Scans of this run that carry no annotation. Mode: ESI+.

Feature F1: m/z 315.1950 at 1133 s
<peak_mz>54.935 57.014 69.103 71.055 81.082 83.036 93.080 95.093 97.104 111.113 121.133 139.114 149.055 159.094 185.059 203.102 259.023 297.172</peak_mz>
<rel>70 521 179 292 235 78 113 112 208 94 547 999 139 72 292 907 107 72</rel>

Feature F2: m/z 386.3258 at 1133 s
<peak_mz>57.016 59.980 73.075 74.042 80.939 91.105 95.077 145.080 148.997 168.029 221.141 222.128 225.070 226.051 239.038 239.962 300.055 368.344</peak_mz>
<rel>238 203 207 253 194 344 228 314 297 195 244 400 706 796 428 300 278 999</rel>

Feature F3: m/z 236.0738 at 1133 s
<peak_mz>56.935 57.963 58.913 77.022 81.017 95.120 102.041 104.051 105.061 109.067 133.014 135.074 140.968 179.202 180.070 218.149 219.064 221.122</peak_mz>
<rel>372 103 44 104 53 527 54 234 118 44 154 51 568 45 300 52 999 55</rel>

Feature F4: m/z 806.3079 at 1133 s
<peak_mz>81.091 86.056 97.119 109.053 111.099 123.081 184.092 266.128 292.259 294.315 310.380 489.989 534.040 573.969 588.072 623.463 770.268</peak_mz>
<rel>101 63 98 88 42 61 999 52 135 70 70 130 78 55 65 57 81</rel>

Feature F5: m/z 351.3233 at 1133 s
<peak_mz>56.999 68.985 71.085 81.067 83.079 84.953 97.122 101.088 109.056 123.095 239.070 295.197 333.313</peak_mz>
<rel>383 64 63 94 71 53 63 60 66 60 311 999 83</rel>

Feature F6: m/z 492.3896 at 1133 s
<peak_mz>56.984 71.031 85.044 95.038 103.064 113.022 140.994 148.976 158.967 177.005 251.152 307.096 363.213 419.291 475.301</peak_mz>
<rel>120 171 345 62 44 43 999 42 378 43 76 126 690 354 144</rel>

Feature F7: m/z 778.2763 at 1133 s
<peak_mz>69.023 81.037 83.037 84.943 95.023 97.105 109.126 137.105 138.086 142.023 168.086 180.156 184.097 198.139 282.174 490.093 512.877 533.910</peak_mz>
<rel>278 864 233 157 883 129 239 272 113 457 156 295 999 417 157 904 120 180</rel>

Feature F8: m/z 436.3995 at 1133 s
<peak_mz>56.973 71.078 83.035 85.105 89.067 107.089 123.051 133.022 149.015 164.955 167.038 177.060 195.077 313.120 337.293 380.164 418.323 419.343</peak_mz>
<rel>353 465 189 239 999 109 130 474 528 136 113 119 547 206 176 96 148 411</rel>

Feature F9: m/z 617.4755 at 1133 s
<peak_mz>314.279 315.325 319.227 335.267 337.241 339.263 341.285 342.368 361.149 454.377 470.432 599.499 617.479</peak_mz>
<rel>9 8 9 14 186 124 10 16 18 25 15 24 999</rel>

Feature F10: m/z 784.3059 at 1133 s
<peak_mz>86.122 95.028 184.016 185.108 267.181 306.205 310.259</peak_mz>
<rel>87 62 999 58 486 70 190</rel>

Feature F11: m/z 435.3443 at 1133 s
<peak_mz>56.943 69.000 71.072 81.036 83.054 95.133 109.089 119.127 121.057 123.107 149.075 164.943 323.122 335.116 340.283 379.168 399.237 417.297</peak_mz>
<rel>317 297 623 216 215 335 252 155 246 378 255 999 393 228 147 899 205 588</rel>

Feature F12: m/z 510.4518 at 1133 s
<peak_mz>59.958 84.983 86.075 104.078 184.091 327.213 369.370 451.446 492.383 510.450</peak_mz>
<rel>45 192 27 383 326 19 29 17 57 999</rel>

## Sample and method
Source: Homo sapiens
Instrument: Orbitrap Eclipse
Preparation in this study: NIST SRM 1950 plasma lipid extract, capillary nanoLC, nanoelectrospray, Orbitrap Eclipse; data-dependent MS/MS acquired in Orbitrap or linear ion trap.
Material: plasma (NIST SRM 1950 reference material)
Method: MS/MS in quadrupole linear ion trap
Study: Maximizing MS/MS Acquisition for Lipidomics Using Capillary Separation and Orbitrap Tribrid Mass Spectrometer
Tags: lipidomics, nanoLC, tribrid instrument
